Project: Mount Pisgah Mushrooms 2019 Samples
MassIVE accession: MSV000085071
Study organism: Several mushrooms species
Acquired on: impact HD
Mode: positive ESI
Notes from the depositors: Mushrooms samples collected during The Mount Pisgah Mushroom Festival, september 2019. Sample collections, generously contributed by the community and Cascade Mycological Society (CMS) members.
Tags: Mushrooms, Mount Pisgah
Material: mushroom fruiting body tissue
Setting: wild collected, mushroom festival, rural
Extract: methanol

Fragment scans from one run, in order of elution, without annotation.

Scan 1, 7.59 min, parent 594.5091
[81.042,3]  [93.044,3]  [95.060,3]  [109.078,3]  [111.091,3]  [119.062,3]  [121.078,10]  [133.081,3]  [135.094,5]  [137.073,4]  [139.090,100]  [140.092,8]  [147.095,3]  [149.112,3]  [151.090,3]  [161.112,3]  [165.106,4]  [167.125,3]  [181.104,5]  [193.141,3]  [231.195,3]  [241.180,3]  [247.228,3]  [249.206,7]  [259.191,5]  [265.240,8]  [266.243,3]  [277.204,54]  [278.208,9]  [279.212,3]  [295.215,39]  [296.218,9]  [523.448,5]  [541.458,6]  [559.470,5]  [560.472,3]

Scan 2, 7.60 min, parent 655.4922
[109.078,1]  [121.079,1]  [123.092,1]  [135.093,1]  [149.110,1]  [243.196,1]  [261.209,1]  [277.203,1]  [308.247,1]  [317.198,6]  [318.202,1]  [319.210,1]  [327.211,1]  [335.254,2]  [337.264,1]  [339.182,8]  [339.283,3]  [340.186,2]  [340.283,1]  [357.195,1]  [373.225,3]  [373.277,1]  [374.237,1]  [375.234,1]  [376.247,1]  [589.486,1]  [599.471,2]  [600.469,2]  [617.509,1]  [621.446,14]  [622.450,4]  [623.463,1]  [653.474,1]  [655.492,100]

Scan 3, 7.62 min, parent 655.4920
[97.075,1]  [121.078,1]  [161.109,1]  [173.114,1]  [179.125,1]  [244.195,1]  [277.204,1]  [295.213,1]  [317.198,11]  [318.201,2]  [319.216,2]  [337.268,2]  [338.269,1]  [339.181,12]  [339.277,2]  [340.185,1]  [340.282,1]  [352.251,1]  [354.245,1]  [355.273,2]  [373.226,10]  [373.276,1]  [374.236,1]  [375.240,1]  [589.482,1]  [595.433,1]  [596.439,1]  [599.465,2]  [600.471,1]  [617.511,2]  [621.447,15]  [622.450,4]  [623.453,2]  [653.341,1]  [653.475,2]  [655.492,100]

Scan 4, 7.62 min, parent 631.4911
[93.042,1]  [109.076,1]  [121.076,1]  [135.093,1]  [147.093,1]  [149.115,1]  [151.089,1]  [161.112,1]  [173.100,1]  [179.126,3]  [221.098,1]  [259.195,1]  [277.203,4]  [295.217,1]  [317.202,2]  [339.179,1]  [339.277,3]  [340.282,1]  [349.227,1]  [351.245,4]  [352.246,1]  [595.429,2]  [596.437,1]  [599.466,1]  [615.503,2]  [616.506,1]  [629.411,1]  [629.476,15]  [631.491,100]

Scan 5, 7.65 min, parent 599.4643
[121.080,1]  [277.205,1]  [278.206,1]  [295.214,2]  [296.217,1]  [297.223,1]  [317.198,14]  [318.201,4]  [319.205,1]  [339.181,1]  [596.435,1]  [597.437,1]  [599.463,100]

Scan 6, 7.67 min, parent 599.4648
[277.200,1]  [278.207,1]  [295.215,1]  [296.219,1]  [297.223,1]  [317.198,13]  [318.203,3]  [599.464,100]

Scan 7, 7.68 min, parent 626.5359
[93.043,9]  [95.059,17]  [97.074,17]  [107.066,9]  [109.078,12]  [121.076,10]  [125.109,12]  [129.104,22]  [137.074,14]  [139.090,21]  [147.092,9]  [155.087,27]  [163.126,13]  [179.125,11]  [181.105,10]  [185.095,10]  [223.050,10]  [249.207,15]  [265.238,20]  [277.203,95]  [278.206,14]  [295.214,100]  [296.219,38]  [313.264,16]  [317.199,20]  [340.186,16]  [341.192,18]  [344.246,48]  [345.252,12]  [355.056,14]  [541.454,12]  [559.474,16]  [589.483,10]  [623.032,58]  [623.450,27]  [624.027,11]

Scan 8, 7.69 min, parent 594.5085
[93.043,2]  [109.076,4]  [121.077,6]  [133.078,3]  [135.095,6]  [137.074,9]  [139.089,5]  [147.096,5]  [149.110,4]  [151.091,5]  [159.097,3]  [161.113,3]  [191.124,2]  [221.139,2]  [249.207,7]  [259.194,4]  [277.204,79]  [278.207,18]  [279.212,2]  [295.215,100]  [296.219,18]  [297.221,4]  [317.199,11]

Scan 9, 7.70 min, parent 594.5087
[93.044,3]  [95.060,2]  [99.055,3]  [107.061,3]  [121.078,7]  [123.095,3]  [133.080,5]  [135.095,5]  [137.073,10]  [139.089,5]  [149.110,6]  [151.091,5]  [161.111,3]  [167.088,2]  [179.124,3]  [185.100,2]  [193.142,2]  [207.119,2]  [221.137,4]  [231.196,2]  [241.181,3]  [249.210,9]  [259.191,4]  [277.203,74]  [278.208,17]  [279.212,3]  [295.215,100]  [296.219,18]  [297.223,3]  [317.197,10]

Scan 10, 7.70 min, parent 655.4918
[217.178,1]  [247.083,1]  [279.221,1]  [295.220,1]  [299.292,1]  [309.151,1]  [317.198,25]  [318.204,8]  [327.219,4]  [337.267,1]  [338.264,1]  [339.181,11]  [339.282,4]  [340.186,2]  [340.282,1]  [352.249,1]  [355.276,1]  [357.198,1]  [373.225,4]  [373.279,1]  [374.226,3]  [376.241,1]  [599.470,3]  [600.464,2]  [601.526,2]  [602.527,1]  [621.446,22]  [622.450,9]  [623.451,1]  [653.489,1]  [653.558,1]  [655.492,100]

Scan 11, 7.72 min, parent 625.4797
[137.075,1]  [197.065,1]  [313.263,1]  [337.261,2]  [343.214,3]  [344.249,7]  [393.964,2]  [413.967,2]  [455.984,2]  [475.989,3]  [477.982,5]  [540.006,8]  [541.013,2]  [558.015,2]  [622.029,69]  [623.030,15]  [625.482,100]

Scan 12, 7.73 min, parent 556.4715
[83.059,2]  [97.075,2]  [133.071,1]  [139.048,2]  [176.048,3]  [181.064,2]  [239.108,1]  [252.252,6]  [253.101,1]  [253.259,3]  [264.255,17]  [265.259,6]  [282.268,3]  [294.232,4]  [299.042,1]  [304.206,1]  [458.360,4]  [537.444,1]  [538.466,5]  [539.464,2]  [540.474,2]  [554.450,3]  [556.471,100]
